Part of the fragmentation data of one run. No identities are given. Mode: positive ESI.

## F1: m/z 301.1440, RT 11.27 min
mz,intensity
122.099,80
125.932,74
129.048,83
147.091,72
165.922,76
196.087,72
213.072,76
214.906,83
299.166,100

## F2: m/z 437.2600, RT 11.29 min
mz,intensity
166.979,57
184.904,74
208.109,57
226.943,59
230.962,63
252.882,100
276.890,75
367.041,57
434.170,62
434.369,82

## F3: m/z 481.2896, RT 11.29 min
mz,intensity
203.763,19
222.885,21
226.952,21
311.190,25
354.323,20
355.414,21
441.041,30
441.297,100
459.305,21
479.251,20

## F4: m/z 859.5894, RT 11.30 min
mz,intensity
198.975,30
226.952,79
247.210,30
265.731,34
270.006,73
364.933,36
438.351,30
441.295,100
814.421,33
856.595,36

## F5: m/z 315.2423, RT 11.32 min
mz,intensity
60.961,62
98.959,52
119.967,42
163.801,57
175.063,44
218.252,58
271.120,53
276.979,47
312.841,73
313.210,100

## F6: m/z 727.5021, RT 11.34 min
mz,intensity
120.967,48
164.009,48
226.952,38
362.924,49
373.093,30
379.658,30
420.932,31
563.501,36
685.436,100
686.444,78

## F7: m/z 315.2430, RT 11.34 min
mz,intensity
134.070,72
176.062,63
188.060,79
189.074,67
218.926,75
221.113,69
284.308,90
288.054,58
296.284,60
313.206,100

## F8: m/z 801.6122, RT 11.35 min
mz,intensity
135.000,47
226.952,64
231.099,46
265.967,64
355.084,51
430.916,61
457.437,49
735.510,46
784.561,57
799.475,100

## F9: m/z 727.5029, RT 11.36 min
mz,intensity
95.084,32
120.967,81
152.062,38
164.009,63
294.281,35
561.505,32
589.511,45
685.441,100
686.444,32
708.201,33

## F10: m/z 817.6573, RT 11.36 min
mz,intensity
106.954,12
127.134,13
226.950,17
270.980,15
455.309,13
465.210,13
542.889,15
577.519,62
578.530,29
815.515,100

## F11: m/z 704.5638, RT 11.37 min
mz,intensity
122.098,17
158.964,28
226.951,100
362.927,34
430.913,94
495.263,18
561.483,13
563.500,43
564.506,22
565.530,12

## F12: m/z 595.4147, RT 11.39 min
mz,intensity
129.992,54
171.064,55
184.887,58
342.839,55
362.926,68
416.211,54
509.267,53
525.286,100
526.295,64
582.388,66

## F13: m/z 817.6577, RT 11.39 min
mz,intensity
226.954,14
232.905,11
266.045,11
496.328,11
575.500,14
577.515,31
578.522,27
665.455,12
815.047,17
815.517,100

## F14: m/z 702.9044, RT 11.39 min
mz,intensity
158.963,35
226.952,71
362.926,20
363.934,14
430.914,44
498.901,19
563.504,100
564.501,30
700.571,23
701.397,28

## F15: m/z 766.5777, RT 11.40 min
mz,intensity
156.986,18
226.952,100
238.157,20
362.925,36
397.768,19
406.747,19
426.856,18
634.871,35
763.513,27
764.503,31

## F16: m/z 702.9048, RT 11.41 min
mz,intensity
158.963,43
226.952,100
239.238,28
362.927,28
430.914,70
431.921,14
563.500,74
564.501,20
700.413,15
700.570,17

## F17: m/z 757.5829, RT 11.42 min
mz,intensity
147.118,41
184.073,43
226.950,100
306.874,49
376.139,48
496.501,41
629.444,46
752.737,41
754.535,88
755.458,75

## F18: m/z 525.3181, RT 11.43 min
mz,intensity
226.959,28
323.917,28
352.140,24
455.322,25
458.950,28
459.302,24
490.357,30
522.599,100
523.254,24
523.596,58

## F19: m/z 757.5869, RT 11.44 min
mz,intensity
226.950,50
276.930,24
294.954,23
486.045,25
498.901,24
691.537,26
711.689,23
753.557,41
754.531,44
755.451,100

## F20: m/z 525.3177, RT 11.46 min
mz,intensity
137.135,32
248.133,28
386.907,38
395.228,29
455.314,59
456.314,34
457.360,29
522.592,100
523.277,30
523.596,60

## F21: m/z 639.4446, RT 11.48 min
mz,intensity
158.964,81
173.078,62
199.090,89
294.947,64
437.886,56
474.945,70
569.314,80
570.322,85
636.918,56
637.545,100

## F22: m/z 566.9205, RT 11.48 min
mz,intensity
90.977,23
158.967,73
226.950,100
294.940,21
362.926,97
430.910,30
507.327,16
563.369,16
565.280,17
565.370,42

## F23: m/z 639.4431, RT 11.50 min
mz,intensity
115.091,41
158.962,52
226.954,76
283.256,44
296.939,44
391.201,44
569.308,100
570.317,50
593.612,42
606.903,56

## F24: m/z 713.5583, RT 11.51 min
mz,intensity
133.891,27
138.041,29
158.970,31
387.221,27
430.910,35
567.888,32
575.503,75
576.506,40
647.559,43
711.433,100

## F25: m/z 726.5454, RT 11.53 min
mz,intensity
120.966,29
146.000,32
164.009,70
226.952,28
563.504,47
589.518,53
657.364,31
685.434,100
723.469,29
724.509,29

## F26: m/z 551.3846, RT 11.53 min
mz,intensity
111.083,41
226.947,48
235.239,42
281.003,44
298.339,60
481.260,100
482.278,42
483.267,43
520.688,41
549.477,53

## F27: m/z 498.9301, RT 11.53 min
mz,intensity
158.967,25
187.082,10
226.950,100
333.113,11
362.927,20
455.311,24
458.946,11
496.292,10
496.328,19
497.271,13

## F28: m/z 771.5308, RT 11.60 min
mz,intensity
158.962,27
226.953,100
362.931,23
430.915,33
498.901,40
566.885,29
579.527,18
634.871,23
702.398,22
769.404,26

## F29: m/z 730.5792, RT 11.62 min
mz,intensity
237.221,17
247.241,20
294.272,17
589.518,75
590.520,61
591.531,37
685.443,19
726.505,33
727.462,100
728.466,50

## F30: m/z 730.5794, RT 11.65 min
mz,intensity
123.116,16
164.009,11
589.520,100
590.526,22
591.536,10
687.441,11
695.885,10
726.506,18
727.459,66
728.460,39

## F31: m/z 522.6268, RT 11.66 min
mz,intensity
157.083,77
185.046,77
199.126,80
265.167,87
271.313,100
281.020,78
286.183,95
323.058,90
360.163,93
519.317,83

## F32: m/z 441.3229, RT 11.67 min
mz,intensity
203.179,64
221.169,61
226.955,61
275.117,68
283.239,75
315.155,87
371.020,61
399.257,60
438.240,100
439.238,81

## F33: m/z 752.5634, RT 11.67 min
mz,intensity
164.008,100
164.130,37
226.952,40
463.357,39
589.518,79
591.536,38
611.492,37
748.490,61
749.489,71
750.504,47

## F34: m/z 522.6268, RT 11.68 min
mz,intensity
135.012,74
162.051,53
184.884,57
270.316,72
355.256,68
455.255,59
455.312,100
462.873,59
485.790,58
519.815,57

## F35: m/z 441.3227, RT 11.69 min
mz,intensity
129.993,38
173.078,55
264.966,37
299.163,40
304.979,45
386.261,43
396.416,76
438.240,100
439.247,65
439.346,53

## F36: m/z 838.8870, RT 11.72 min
mz,intensity
158.964,30
168.062,18
226.953,100
266.043,18
430.918,14
498.899,19
566.889,41
702.859,31
771.487,20
774.499,20

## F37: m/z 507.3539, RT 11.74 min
mz,intensity
171.063,80
259.111,66
303.107,70
434.837,78
437.235,86
504.327,70
504.500,100
504.802,69
505.189,73
505.260,69

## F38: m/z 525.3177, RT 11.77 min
mz,intensity
165.924,39
196.173,39
260.162,100
263.279,40
269.180,39
333.225,44
455.302,36
522.594,87
523.270,47
523.600,92

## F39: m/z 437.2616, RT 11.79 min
mz,intensity
139.034,84
227.198,86
243.116,86
291.957,78
293.165,76
310.824,100
357.826,96
371.154,84
393.205,98
435.119,84

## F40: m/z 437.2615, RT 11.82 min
mz,intensity
173.086,53
207.097,54
256.304,53
300.981,100
313.098,58
363.171,54
367.217,59
371.158,54
375.182,54
423.409,57

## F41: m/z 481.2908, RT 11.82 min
mz,intensity
158.969,45
209.034,53
256.266,81
257.260,43
283.185,43
293.175,48
410.853,55
441.297,100
463.503,44
479.284,87

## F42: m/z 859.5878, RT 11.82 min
mz,intensity
198.044,34
239.242,35
265.975,42
270.141,33
285.258,39
362.921,44
441.292,35
457.066,37
566.885,39
857.554,100

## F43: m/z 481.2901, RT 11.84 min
mz,intensity
129.983,31
210.143,48
231.099,43
257.267,39
284.302,33
293.234,33
375.194,35
413.277,31
441.299,100
442.300,84

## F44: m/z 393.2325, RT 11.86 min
mz,intensity
129.985,70
134.015,61
175.042,59
253.953,77
264.808,79
381.444,73
390.190,67
391.016,61
391.195,86
391.297,100

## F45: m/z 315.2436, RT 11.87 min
mz,intensity
77.906,58
119.097,86
175.070,66
186.129,60
245.112,53
264.776,60
285.797,74
294.080,58
313.127,60
313.210,100

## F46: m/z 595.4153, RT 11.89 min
mz,intensity
123.119,43
156.075,45
283.055,49
331.177,46
525.281,100
526.294,85
550.597,62
577.391,46
593.305,56
593.886,44

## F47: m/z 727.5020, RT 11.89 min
mz,intensity
164.010,30
218.926,17
280.262,23
589.518,100
590.525,45
591.522,27
685.434,48
686.437,27
687.478,17
724.501,21

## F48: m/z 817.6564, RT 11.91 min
mz,intensity
173.152,11
226.952,16
249.172,9
341.215,8
360.254,9
408.948,11
430.911,9
455.307,9
610.893,10
815.511,100

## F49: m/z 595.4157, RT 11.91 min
mz,intensity
158.964,86
226.956,100
355.812,59
469.242,55
509.269,60
525.285,56
526.288,69
547.329,67
585.060,65
593.320,80

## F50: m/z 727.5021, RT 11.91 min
mz,intensity
120.966,14
177.162,11
226.949,17
322.315,15
326.748,11
563.498,15
589.518,100
590.520,27
685.444,31
686.438,35

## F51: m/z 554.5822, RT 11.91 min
mz,intensity
226.951,22
270.279,26
283.262,19
288.294,21
311.295,40
312.297,23
352.902,18
551.354,100
551.820,27
552.359,45

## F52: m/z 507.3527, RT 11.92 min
mz,intensity
155.077,64
169.089,62
195.140,62
200.099,86
333.207,61
437.240,100
463.730,67
504.352,61
505.312,87
505.489,64

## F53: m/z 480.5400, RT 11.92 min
mz,intensity
103.104,53
111.117,54
228.232,74
256.267,63
259.079,50
309.035,49
441.292,100
449.442,61
478.278,50
478.320,80

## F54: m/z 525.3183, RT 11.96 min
mz,intensity
173.083,32
186.894,27
234.230,27
245.068,26
254.145,29
288.194,29
456.324,33
480.511,90
482.526,27
522.592,100

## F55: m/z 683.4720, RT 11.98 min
mz,intensity
216.922,78
341.193,67
413.222,65
479.094,74
529.343,100
613.333,70
674.682,80
679.536,72
680.551,71
681.560,100

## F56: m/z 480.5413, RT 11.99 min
mz,intensity
149.022,41
160.150,41
173.115,44
210.120,47
256.267,66
354.371,39
395.287,41
396.213,38
441.298,100
478.794,48

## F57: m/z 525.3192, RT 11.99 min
mz,intensity
108.078,21
149.134,18
226.946,18
480.511,100
481.522,20
492.464,21
522.352,19
522.445,21
522.596,41
523.598,35

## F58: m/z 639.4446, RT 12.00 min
mz,intensity
132.983,50
265.962,59
266.835,57
298.305,53
413.264,51
568.841,50
569.312,75
591.338,51
593.648,58
637.530,100

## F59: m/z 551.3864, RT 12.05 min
mz,intensity
226.962,21
270.280,100
311.294,69
325.171,21
377.235,22
481.258,56
482.260,41
531.924,20
548.356,20
549.488,25

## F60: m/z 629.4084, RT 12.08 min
mz,intensity
226.952,30
269.951,41
339.289,30
359.265,32
375.205,34
380.221,34
391.224,41
434.365,28
585.281,28
627.375,100

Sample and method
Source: Pseudomonas
Mass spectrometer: maXis
Preparation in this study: Bacterial cultures extracted with ethyl acetate or methanol; LC-MS on a maXis qTOF.
Extract: ethyl acetate
Title: Pseudomonas Isolates HumanLung CF
Repository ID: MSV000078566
